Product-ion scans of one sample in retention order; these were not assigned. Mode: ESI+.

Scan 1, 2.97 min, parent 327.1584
```
[163.075, 999]
[295.133, 513]
[137.059, 472]
[325.206, 387]
[325.166, 384]
[301.133, 265]
[145.053, 221]
[133.067, 204]
[175.070, 199]
[229.071, 194]
[125.032, 184]
[121.065, 180]
[181.118, 165]
[215.015, 143]
```

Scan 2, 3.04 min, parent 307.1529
```
[307.149, 999]
[305.136, 70]
[289.156, 27]
[119.084, 25]
[291.161, 24]
[177.033, 22]
[283.013, 22]
[303.033, 21]
[289.138, 20]
[289.259, 20]
[271.141, 19]
[270.148, 18]
[289.098, 18]
[239.238, 18]
```

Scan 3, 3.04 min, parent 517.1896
```
[211.094, 999]
[307.149, 956]
[305.142, 225]
[211.060, 223]
[285.124, 215]
[247.100, 176]
[277.089, 174]
[308.144, 162]
[337.055, 152]
[337.109, 152]
[269.080, 149]
[385.220, 147]
[321.132, 143]
[353.245, 139]
```

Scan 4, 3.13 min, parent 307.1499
```
[307.150, 999]
[305.136, 64]
[263.079, 27]
[185.110, 27]
[289.136, 24]
[305.081, 23]
[305.244, 22]
[217.051, 20]
[127.031, 19]
[181.063, 18]
[163.024, 18]
[260.992, 16]
[95.036, 15]
[228.065, 15]
```

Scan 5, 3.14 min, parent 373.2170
```
[177.106, 999]
[211.162, 993]
[133.087, 919]
[179.074, 803]
[89.060, 668]
[149.061, 662]
[371.134, 643]
[283.124, 625]
[188.087, 533]
[327.183, 509]
[163.076, 502]
[169.090, 502]
[271.050, 502]
[223.153, 490]
```

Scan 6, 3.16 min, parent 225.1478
```
[207.150, 999]
[209.155, 330]
[99.046, 253]
[163.113, 194]
[167.108, 146]
[189.115, 142]
[208.162, 136]
[101.091, 130]
[139.097, 126]
[149.095, 126]
[137.096, 113]
[189.085, 111]
[139.118, 109]
[208.134, 109]
```

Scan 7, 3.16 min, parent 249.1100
```
[249.106, 999]
[231.096, 250]
[159.083, 140]
[214.153, 124]
[158.075, 116]
[232.130, 115]
[190.104, 111]
[216.001, 111]
[233.120, 107]
[133.097, 103]
[90.985, 98]
[133.027, 98]
[213.155, 97]
[209.116, 94]
```

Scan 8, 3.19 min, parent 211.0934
```
[211.093, 999]
[149.059, 938]
[105.034, 382]
[150.057, 145]
[182.129, 62]
[130.086, 61]
[181.085, 61]
[194.162, 57]
[195.143, 57]
[134.097, 53]
[106.026, 49]
[192.142, 44]
[174.104, 41]
[174.135, 40]
```

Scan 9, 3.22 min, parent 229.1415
```
[229.144, 999]
[165.178, 107]
[153.083, 104]
[149.045, 94]
[95.086, 89]
[99.087, 82]
[211.129, 82]
[211.108, 71]
[106.026, 69]
[121.103, 68]
[193.150, 67]
[209.107, 67]
[163.016, 66]
[223.085, 65]
```

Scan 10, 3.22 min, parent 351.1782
```
[351.181, 999]
[349.157, 214]
[349.204, 87]
[349.254, 66]
[223.160, 63]
[199.039, 61]
[251.165, 60]
[334.189, 59]
[183.099, 57]
[313.179, 57]
[221.138, 51]
[247.142, 51]
[183.076, 49]
[203.128, 49]
```

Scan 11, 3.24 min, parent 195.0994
```
[195.099, 999]
[95.084, 158]
[149.106, 113]
[137.036, 101]
[145.013, 99]
[167.087, 92]
[167.113, 70]
[132.911, 37]
```

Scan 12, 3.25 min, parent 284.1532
```
[284.152, 999]
[267.169, 808]
[173.098, 754]
[115.081, 709]
[247.232, 709]
[113.059, 600]
[181.052, 600]
[213.167, 600]
[115.039, 591]
[248.139, 591]
[106.042, 581]
[115.070, 545]
[105.030, 490]
[171.132, 490]
```

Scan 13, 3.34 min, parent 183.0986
```
[183.098, 999]
[164.069, 133]
[165.095, 115]
[161.098, 113]
[141.960, 102]
[157.088, 85]
[177.966, 81]
[95.017, 78]
[99.085, 75]
[149.108, 71]
[143.076, 69]
[97.969, 65]
[159.972, 58]
[113.963, 56]
```

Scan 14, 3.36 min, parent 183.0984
```
[183.098, 999]
[165.088, 335]
[177.948, 146]
[107.084, 126]
[95.085, 124]
[159.964, 122]
[126.056, 111]
[155.974, 104]
[96.066, 102]
[165.121, 87]
[109.031, 68]
[137.089, 50]
[167.108, 50]
[110.099, 37]
```

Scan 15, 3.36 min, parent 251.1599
```
[251.159, 999]
[233.150, 120]
[190.096, 94]
[99.044, 89]
[229.027, 89]
[227.081, 88]
[247.077, 83]
[197.092, 82]
[125.087, 74]
[225.108, 69]
[125.032, 68]
[185.122, 65]
[183.038, 62]
[235.138, 57]
```

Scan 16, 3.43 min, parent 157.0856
```
[93.074, 999]
[111.078, 950]
[117.084, 711]
[95.079, 595]
[119.030, 454]
[101.028, 386]
[110.106, 319]
[139.075, 313]
[114.053, 307]
[128.083, 307]
[139.114, 257]
[97.064, 251]
```

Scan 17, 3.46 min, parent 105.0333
```
[105.034, 999]
[105.069, 531]
[105.007, 100]
```

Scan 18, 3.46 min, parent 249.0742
```
[193.091, 999]
[164.060, 734]
[233.118, 709]
[121.064, 692]
[229.222, 683]
[173.086, 521]
[228.062, 478]
[95.050, 316]
[129.034, 316]
[245.075, 299]
[208.064, 290]
[188.077, 273]
[191.059, 273]
[129.051, 213]
```

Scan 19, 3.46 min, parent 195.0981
```
[195.095, 999]
[158.019, 136]
[97.065, 132]
[105.064, 97]
[133.097, 93]
[165.090, 93]
[151.114, 82]
```

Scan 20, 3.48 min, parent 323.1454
```
[323.146, 999]
[209.146, 99]
[159.036, 72]
[169.074, 71]
[227.138, 64]
[321.173, 60]
[305.127, 59]
[182.060, 59]
[223.100, 58]
[287.134, 55]
[247.129, 54]
[289.136, 51]
[225.123, 49]
[127.071, 47]
```

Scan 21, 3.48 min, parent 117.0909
```
[117.088, 999]
[89.062, 110]
[99.076, 108]
```

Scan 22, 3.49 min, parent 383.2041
```
[383.200, 999]
[381.189, 752]
[381.158, 397]
[183.043, 303]
[267.117, 300]
[249.144, 297]
[161.094, 284]
[187.110, 272]
[169.090, 225]
[213.166, 215]
[325.129, 212]
[365.195, 212]
[269.140, 209]
[363.224, 209]
```

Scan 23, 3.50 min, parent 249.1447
```
[249.143, 999]
[149.120, 73]
[197.144, 69]
[151.075, 61]
[119.088, 58]
[196.984, 58]
[231.183, 56]
[207.182, 54]
[137.094, 53]
[113.061, 49]
[215.019, 47]
[231.110, 47]
[159.118, 43]
[233.152, 39]
```

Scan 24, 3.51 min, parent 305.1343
```
[305.134, 999]
[303.167, 75]
[137.058, 72]
[263.127, 72]
[267.148, 69]
[180.072, 65]
[303.133, 63]
[303.115, 57]
[89.028, 57]
[265.104, 57]
[265.043, 55]
[261.160, 51]
[268.179, 48]
[269.119, 45]
```

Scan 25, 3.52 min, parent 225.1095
```
[225.106, 999]
[209.155, 193]
[161.096, 134]
[133.100, 127]
[127.104, 94]
[191.141, 94]
[151.103, 87]
[105.038, 75]
[183.070, 75]
[105.071, 71]
[172.046, 71]
[208.119, 70]
[127.076, 69]
[180.116, 69]
```

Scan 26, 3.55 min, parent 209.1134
```
[209.114, 999]
[149.059, 214]
[105.034, 113]
[153.090, 30]
[105.062, 23]
[115.031, 19]
[190.140, 19]
[137.101, 18]
[127.073, 17]
[123.081, 17]
[123.043, 16]
[85.062, 16]
[93.069, 16]
[153.061, 16]
```

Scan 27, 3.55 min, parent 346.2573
```
[346.254, 999]
[155.092, 146]
[328.252, 135]
[163.080, 134]
[105.033, 132]
[214.147, 131]
[211.132, 129]
[137.096, 117]
[164.074, 108]
[95.086, 94]
[189.107, 91]
[232.153, 80]
[195.152, 79]
[124.083, 76]
```

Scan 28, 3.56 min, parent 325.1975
```
[225.131, 999]
[265.256, 937]
[307.174, 885]
[323.186, 876]
[309.136, 710]
[100.066, 578]
[177.139, 561]
[307.235, 543]
[261.100, 534]
[144.083, 526]
[267.140, 526]
[249.138, 517]
[289.123, 508]
[251.131, 500]
```

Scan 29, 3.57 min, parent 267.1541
```
[267.157, 999]
[137.098, 113]
[250.147, 112]
[121.111, 99]
[177.091, 97]
[113.058, 85]
[123.019, 80]
[101.063, 76]
[249.113, 72]
[85.102, 71]
[114.064, 70]
[207.139, 70]
[227.059, 70]
[145.039, 67]
```

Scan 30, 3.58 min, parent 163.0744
```
[163.071, 999]
[105.032, 476]
[147.063, 106]
[89.058, 96]
```

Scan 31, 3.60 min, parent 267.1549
```
[267.156, 999]
[233.154, 89]
[123.038, 88]
[249.141, 85]
[145.101, 60]
[153.090, 60]
[203.101, 58]
[129.084, 56]
[159.103, 56]
[159.065, 53]
[176.097, 50]
[95.088, 49]
[265.156, 47]
[199.042, 45]
```

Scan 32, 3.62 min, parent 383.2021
```
[383.206, 999]
[381.192, 556]
[123.037, 407]
[381.226, 229]
[267.152, 218]
[265.143, 182]
[367.216, 169]
[191.145, 141]
[365.216, 132]
[241.095, 115]
[366.227, 115]
[95.086, 113]
[185.116, 110]
[365.140, 108]
```

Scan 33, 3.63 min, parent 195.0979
```
[195.095, 999]
[149.104, 216]
[151.113, 151]
[177.109, 145]
```

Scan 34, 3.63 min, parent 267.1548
```
[267.154, 999]
[249.107, 126]
[251.100, 119]
[249.147, 107]
[231.171, 104]
[212.962, 102]
[123.020, 99]
[139.077, 96]
[163.108, 90]
[209.105, 83]
[159.108, 82]
[250.140, 76]
[167.106, 74]
[249.068, 67]
```

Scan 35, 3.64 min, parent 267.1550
```
[267.154, 999]
[246.082, 108]
[194.997, 86]
[249.036, 83]
[246.027, 81]
[145.000, 74]
[223.199, 74]
[107.049, 69]
[95.086, 67]
[249.092, 66]
[265.114, 64]
[200.063, 63]
[248.243, 62]
[211.026, 61]
```

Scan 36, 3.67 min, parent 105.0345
```
[105.034, 999]
[105.072, 144]
```

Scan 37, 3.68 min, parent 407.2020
```
[407.203, 999]
[251.125, 401]
[405.180, 144]
[249.106, 128]
[405.149, 104]
[389.184, 98]
[183.089, 89]
[252.125, 85]
[293.139, 72]
[391.212, 66]
[195.066, 65]
[405.233, 63]
[207.105, 59]
[339.223, 50]
```

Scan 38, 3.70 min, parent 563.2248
```
[337.104, 999]
[249.104, 226]
[338.110, 181]
[249.145, 150]
[338.077, 99]
[337.039, 97]
[233.093, 72]
[251.148, 65]
[351.122, 65]
[313.137, 62]
[267.106, 60]
[349.208, 59]
[322.118, 56]
[335.183, 54]
```

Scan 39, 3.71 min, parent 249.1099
```
[85.877, 999]
[201.125, 982]
[195.098, 792]
[169.117, 775]
[213.148, 775]
[215.075, 637]
[203.060, 603]
[174.087, 413]
[247.090, 293]
```

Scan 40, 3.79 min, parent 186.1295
```
[163.110, 999]
[146.112, 369]
[167.066, 363]
[135.086, 310]
[139.110, 294]
[162.986, 289]
[167.107, 256]
[143.105, 230]
[175.075, 224]
[169.083, 203]
[86.959, 96]
[182.076, 85]
```

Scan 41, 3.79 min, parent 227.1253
```
[227.122, 999]
[211.104, 926]
[149.059, 706]
[209.157, 697]
[212.096, 641]
[99.045, 623]
[91.051, 596]
[196.956, 586]
[168.114, 559]
[190.125, 559]
[210.154, 550]
[105.033, 541]
[154.091, 541]
[149.135, 513]
```

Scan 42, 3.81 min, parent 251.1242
```
[251.126, 999]
[95.083, 109]
[121.094, 90]
[179.031, 90]
[207.034, 89]
[189.091, 83]
[172.120, 79]
[170.048, 77]
[170.941, 76]
[155.068, 74]
[233.185, 67]
[145.107, 55]
[192.130, 54]
[215.141, 51]
```

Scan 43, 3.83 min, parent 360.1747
```
[163.074, 999]
[164.075, 140]
[105.033, 119]
[196.110, 53]
[95.054, 52]
[203.053, 52]
[325.209, 52]
[83.072, 47]
[183.068, 47]
[289.175, 47]
[182.118, 46]
[163.040, 46]
[207.098, 45]
[307.142, 45]
```

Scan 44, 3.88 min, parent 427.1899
```
[427.194, 999]
[425.204, 185]
[425.247, 145]
[193.120, 115]
[425.161, 85]
[263.144, 83]
[99.043, 73]
[229.117, 71]
[335.222, 71]
[381.232, 70]
[181.056, 69]
[265.115, 68]
[407.246, 68]
[264.240, 67]
```

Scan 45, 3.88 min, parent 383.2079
```
[383.203, 999]
[259.130, 642]
[381.192, 434]
[365.189, 350]
[332.114, 313]
[259.171, 282]
[215.057, 252]
[291.116, 246]
[99.049, 232]
[195.049, 229]
[258.130, 225]
[215.920, 219]
[261.141, 219]
[314.203, 219]
```

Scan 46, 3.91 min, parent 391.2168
```
[391.214, 999]
[373.224, 517]
[389.187, 260]
[355.220, 119]
[233.075, 109]
[217.144, 94]
[203.124, 90]
[374.224, 90]
[245.138, 79]
[231.123, 78]
[218.149, 76]
[246.142, 63]
[374.463, 60]
[111.081, 57]
```

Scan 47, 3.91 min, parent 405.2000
```
[387.206, 999]
[227.126, 923]
[269.140, 828]
[243.118, 813]
[123.075, 666]
[245.132, 590]
[217.149, 466]
[385.225, 442]
[319.104, 438]
[163.076, 352]
[171.100, 328]
[287.036, 328]
[388.217, 328]
[125.050, 314]
```

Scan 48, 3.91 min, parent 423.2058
```
[423.203, 999]
[209.079, 411]
[421.207, 398]
[192.099, 265]
[215.115, 220]
[303.130, 218]
[237.119, 208]
[265.089, 198]
[251.164, 188]
[247.151, 185]
[335.352, 178]
[183.112, 175]
[149.060, 173]
[269.179, 165]
```

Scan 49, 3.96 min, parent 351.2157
```
[349.196, 999]
[349.127, 153]
[333.195, 144]
[224.129, 123]
[125.096, 119]
[326.116, 119]
[201.081, 108]
[285.071, 108]
[160.970, 106]
[306.206, 106]
[137.087, 105]
[127.082, 103]
[183.071, 103]
[347.113, 103]
```

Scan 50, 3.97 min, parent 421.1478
```
[421.146, 999]
[419.239, 240]
[419.203, 146]
[180.990, 63]
[269.176, 54]
[261.109, 52]
[247.089, 41]
[403.229, 34]
[96.086, 34]
[189.118, 30]
[336.179, 30]
[123.017, 29]
[123.042, 29]
[322.180, 28]
```

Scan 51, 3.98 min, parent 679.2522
```
[365.132, 999]
[337.104, 528]
[366.144, 155]
[338.112, 78]
[339.116, 52]
[363.191, 36]
[365.190, 36]
[366.082, 35]
[367.213, 31]
[368.150, 30]
[367.169, 27]
[289.129, 22]
[391.228, 22]
[351.205, 22]
```

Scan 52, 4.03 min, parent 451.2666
```
[451.262, 999]
[449.268, 306]
[335.181, 292]
[261.111, 260]
[449.240, 209]
[163.083, 129]
[431.239, 129]
[240.130, 117]
[393.232, 112]
[105.034, 102]
[247.078, 97]
[209.068, 96]
[336.171, 88]
[163.066, 86]
```

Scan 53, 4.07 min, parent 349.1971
```
[349.197, 999]
[347.185, 38]
[151.105, 30]
[272.142, 28]
[347.226, 28]
[183.178, 25]
[176.986, 24]
[289.175, 24]
[221.041, 23]
[263.173, 23]
[193.120, 23]
[271.062, 23]
[305.022, 23]
[236.144, 22]
```

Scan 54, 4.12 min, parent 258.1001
```
[163.076, 999]
[160.988, 650]
[215.014, 465]
[164.078, 388]
[197.011, 365]
[239.131, 340]
[178.996, 316]
[105.018, 277]
[117.088, 277]
[258.099, 242]
[240.140, 241]
[105.030, 219]
[191.058, 208]
[209.066, 200]
```

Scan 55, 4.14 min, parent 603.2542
```
[365.134, 999]
[261.107, 374]
[366.134, 205]
[367.147, 55]
[262.116, 38]
[367.120, 35]
[263.102, 28]
[367.077, 26]
[369.199, 26]
[367.212, 22]
[180.097, 21]
[338.118, 20]
[364.161, 20]
```

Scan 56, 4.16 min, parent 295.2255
```
[277.212, 999]
[295.222, 677]
[189.115, 576]
[99.081, 335]
[259.203, 304]
[278.221, 257]
[95.086, 170]
[113.097, 155]
[241.201, 146]
[179.139, 142]
[279.235, 135]
[171.112, 120]
[151.115, 110]
[109.066, 102]
```

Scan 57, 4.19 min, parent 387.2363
```
[385.200, 999]
[385.263, 971]
[183.104, 654]
[215.134, 577]
[385.162, 577]
[232.166, 542]
[137.052, 528]
[275.212, 521]
[347.071, 521]
[125.064, 507]
[80.061, 493]
[363.249, 493]
[286.186, 486]
[167.111, 471]
```

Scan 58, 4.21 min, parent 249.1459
```
[245.019, 999]
[121.065, 888]
[89.024, 715]
[191.138, 703]
[189.163, 678]
[97.069, 592]
[170.171, 592]
[150.048, 543]
[193.054, 543]
[215.019, 530]
[124.088, 518]
[181.088, 481]
[160.981, 444]
[209.056, 432]
```

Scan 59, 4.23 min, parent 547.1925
```
[337.099, 999]
[338.110, 240]
[233.073, 198]
[337.042, 68]
[307.088, 48]
[545.319, 42]
[339.104, 35]
[338.057, 34]
[261.108, 33]
[181.959, 32]
[112.066, 31]
[339.067, 30]
[335.184, 28]
[491.253, 28]
```

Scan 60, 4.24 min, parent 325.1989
```
[163.068, 999]
[183.094, 728]
[81.033, 677]
[211.068, 635]
[182.050, 618]
[154.087, 585]
[240.136, 585]
[267.068, 559]
[205.071, 525]
[307.186, 517]
[161.134, 508]
[317.083, 508]
[191.142, 500]
[184.090, 491]
```

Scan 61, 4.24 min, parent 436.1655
```
[436.170, 999]
[209.074, 132]
[434.240, 125]
[317.141, 114]
[175.110, 105]
[245.063, 96]
[377.154, 92]
[243.068, 90]
[191.144, 86]
[225.147, 85]
[419.231, 84]
[235.084, 84]
[377.028, 84]
[93.066, 79]
```

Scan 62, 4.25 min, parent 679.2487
```
[365.134, 999]
[337.099, 488]
[366.120, 184]
[338.104, 129]
[349.220, 45]
[351.154, 42]
[367.132, 40]
[365.187, 39]
[338.071, 34]
[363.185, 28]
[351.208, 28]
[239.110, 26]
[177.103, 25]
[435.275, 24]
```

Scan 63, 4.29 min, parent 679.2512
```
[365.136, 999]
[337.102, 487]
[366.135, 223]
[338.107, 131]
[351.209, 40]
[677.374, 38]
[352.228, 34]
[363.183, 30]
[367.150, 28]
[367.182, 28]
[365.190, 26]
[301.086, 24]
[91.053, 23]
[365.246, 22]
```

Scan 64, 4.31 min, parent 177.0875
```
[159.113, 999]
[113.099, 879]
```

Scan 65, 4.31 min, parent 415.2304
```
[415.227, 999]
[261.107, 925]
[263.138, 299]
[413.233, 284]
[397.218, 230]
[185.074, 213]
[137.091, 181]
[262.113, 176]
[383.213, 176]
[125.094, 174]
[365.232, 174]
[400.106, 174]
[165.134, 171]
[359.233, 164]
```

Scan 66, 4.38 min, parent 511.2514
```
[511.255, 999]
[509.276, 268]
[337.097, 218]
[155.103, 196]
[461.282, 136]
[267.106, 130]
[509.242, 129]
[213.108, 127]
[508.273, 126]
[509.337, 120]
[251.146, 117]
[386.196, 112]
[189.094, 111]
[333.174, 103]
```

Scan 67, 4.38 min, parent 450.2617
```
[245.142, 999]
[231.117, 742]
[448.304, 736]
[233.084, 712]
[450.262, 592]
[415.226, 574]
[307.152, 539]
[448.274, 437]
[224.081, 413]
[362.135, 401]
[280.121, 395]
[347.128, 395]
[167.107, 383]
[193.119, 377]
```

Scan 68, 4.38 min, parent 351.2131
```
[351.211, 999]
[349.173, 69]
[349.206, 55]
[247.080, 30]
[180.175, 28]
[240.114, 26]
[179.100, 24]
[279.089, 24]
[217.088, 23]
[317.127, 23]
[221.110, 22]
[251.117, 22]
[195.076, 21]
[349.115, 21]
```

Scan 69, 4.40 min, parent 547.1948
```
[337.101, 999]
[338.105, 328]
[233.077, 128]
[261.105, 76]
[545.312, 54]
[336.193, 46]
[339.111, 45]
[335.212, 38]
[545.282, 36]
[335.182, 33]
[337.154, 33]
[508.317, 31]
[259.085, 31]
[544.258, 31]
```

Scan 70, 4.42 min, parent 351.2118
```
[351.209, 999]
[349.197, 212]
[349.244, 51]
[237.145, 49]
[349.142, 49]
[157.100, 43]
[159.089, 41]
[275.154, 37]
[183.146, 36]
[305.154, 35]
[267.104, 34]
[193.153, 33]
[213.112, 32]
[219.137, 32]
```

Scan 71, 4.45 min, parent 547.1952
```
[337.100, 999]
[338.111, 175]
[233.072, 89]
[527.279, 36]
[307.147, 34]
[311.206, 32]
[365.156, 27]
[545.288, 27]
[131.959, 26]
[239.008, 26]
[347.187, 26]
[234.065, 25]
[211.114, 24]
[255.100, 24]
```

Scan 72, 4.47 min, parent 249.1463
```
[249.145, 999]
[173.122, 240]
[215.028, 216]
[125.059, 200]
[149.113, 164]
[149.134, 146]
[196.994, 146]
[197.017, 134]
[246.071, 134]
[192.235, 91]
[191.985, 58]
[209.227, 55]
```

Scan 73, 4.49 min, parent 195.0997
```
[195.098, 999]
[136.928, 228]
[134.107, 201]
[163.115, 198]
[177.154, 191]
[82.988, 171]
[179.138, 155]
[96.042, 142]
[138.066, 112]
[99.041, 82]
[184.087, 59]
```

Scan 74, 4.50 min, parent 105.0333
```
[105.033, 999]
[105.063, 102]
[105.248, 39]
```

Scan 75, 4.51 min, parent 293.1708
```
[293.169, 999]
[165.090, 406]
[235.136, 262]
[145.074, 224]
[236.145, 208]
[291.205, 208]
[277.148, 198]
[291.178, 191]
[193.119, 180]
[184.112, 165]
[287.159, 165]
[291.142, 161]
[95.080, 158]
[163.079, 158]
```

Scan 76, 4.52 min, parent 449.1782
```
[449.182, 999]
[241.142, 315]
[447.220, 293]
[429.241, 263]
[189.115, 198]
[227.130, 175]
[259.155, 166]
[167.112, 139]
[429.210, 133]
[447.256, 125]
[233.074, 120]
[411.182, 117]
[333.087, 116]
[261.097, 114]
```

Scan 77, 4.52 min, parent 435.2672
```
[435.268, 999]
[433.256, 343]
[433.217, 280]
[245.140, 75]
[433.175, 70]
[251.123, 61]
[255.076, 56]
[229.141, 52]
[417.262, 52]
[249.141, 49]
[195.091, 49]
[229.116, 44]
[262.110, 43]
[261.113, 42]
```

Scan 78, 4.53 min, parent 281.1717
```
[281.172, 999]
[265.261, 254]
[164.080, 171]
[167.157, 153]
[109.098, 147]
[263.158, 147]
[209.157, 136]
[177.003, 132]
[95.047, 130]
[223.160, 128]
[195.115, 122]
[111.037, 120]
[235.199, 111]
[125.132, 105]
```

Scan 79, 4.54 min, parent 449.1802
```
[449.178, 999]
[447.241, 247]
[291.157, 190]
[447.204, 180]
[259.162, 165]
[227.139, 163]
[430.247, 163]
[433.242, 156]
[233.073, 153]
[229.063, 151]
[209.113, 124]
[377.232, 121]
[94.077, 118]
[307.146, 118]
```

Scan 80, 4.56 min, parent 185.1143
```
[185.114, 999]
[129.040, 225]
[83.051, 140]
[121.061, 140]
[101.027, 134]
[145.121, 131]
[167.082, 125]
[163.939, 108]
[166.964, 102]
[97.053, 74]
[155.078, 34]
```

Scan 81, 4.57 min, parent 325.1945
```
[325.196, 999]
[323.156, 341]
[307.191, 314]
[289.178, 225]
[283.251, 208]
[171.141, 203]
[307.158, 203]
[277.198, 198]
[309.205, 177]
[166.134, 174]
[219.210, 165]
[135.118, 162]
[232.168, 162]
[307.124, 162]
```

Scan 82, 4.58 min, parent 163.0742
```
[163.072, 999]
[105.029, 364]
[160.050, 85]
[107.067, 54]
```

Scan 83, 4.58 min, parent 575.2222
```
[337.100, 999]
[365.131, 555]
[261.109, 424]
[338.110, 164]
[366.137, 146]
[233.079, 76]
[572.279, 64]
[262.114, 56]
[389.189, 54]
[337.006, 50]
[367.207, 49]
[435.240, 47]
[433.213, 46]
[245.133, 45]
```

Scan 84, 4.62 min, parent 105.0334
```
[105.035, 999]
[105.000, 216]
[104.968, 143]
[105.502, 51]
```

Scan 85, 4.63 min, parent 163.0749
```
[163.072, 999]
[105.033, 397]
[145.059, 109]
[105.013, 107]
[107.072, 82]
```

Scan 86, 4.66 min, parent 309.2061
```
[293.217, 999]
[307.182, 764]
[291.170, 649]
[175.093, 566]
[292.156, 566]
[123.106, 528]
[275.194, 528]
[207.108, 496]
[290.202, 433]
[291.211, 433]
[193.120, 407]
[273.170, 407]
[307.221, 407]
[274.043, 401]
```

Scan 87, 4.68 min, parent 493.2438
```
[493.243, 999]
[249.108, 347]
[491.294, 160]
[337.104, 145]
[245.138, 140]
[240.194, 119]
[337.078, 116]
[491.231, 114]
[478.273, 93]
[265.100, 88]
[455.198, 83]
[283.157, 82]
[139.041, 81]
[251.145, 81]
```

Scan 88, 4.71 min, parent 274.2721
```
[274.269, 999]
[145.045, 54]
[259.129, 54]
[272.201, 49]
[137.092, 47]
[165.093, 46]
[195.162, 44]
[176.152, 38]
[167.039, 37]
[257.126, 33]
[215.060, 31]
[99.075, 31]
[254.756, 31]
[145.108, 29]
```

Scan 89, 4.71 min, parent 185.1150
```
[185.113, 999]
[163.127, 149]
[96.051, 126]
[128.951, 120]
[156.109, 109]
[160.979, 109]
[113.096, 78]
[149.131, 34]
```

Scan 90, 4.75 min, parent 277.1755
```
[277.173, 999]
[218.069, 135]
[219.160, 119]
[199.108, 101]
[195.141, 99]
[108.084, 97]
[205.152, 90]
[181.131, 89]
[176.094, 85]
[173.120, 82]
[91.038, 73]
[219.106, 73]
[163.153, 72]
[275.135, 72]
```

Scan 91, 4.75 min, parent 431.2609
```
[227.129, 999]
[413.250, 810]
[245.140, 576]
[233.078, 357]
[251.093, 237]
[243.149, 234]
[162.143, 231]
[123.081, 204]
[413.198, 201]
[414.254, 194]
[183.099, 189]
[173.087, 181]
[413.299, 181]
[171.096, 179]
```

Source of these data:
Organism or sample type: Homo sapiens
Acquired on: maXis
Method: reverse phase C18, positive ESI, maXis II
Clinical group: deceased
Material: skin swab
Treatment: decomposition of donor body outdoors
Extract: 80% methanol
Title: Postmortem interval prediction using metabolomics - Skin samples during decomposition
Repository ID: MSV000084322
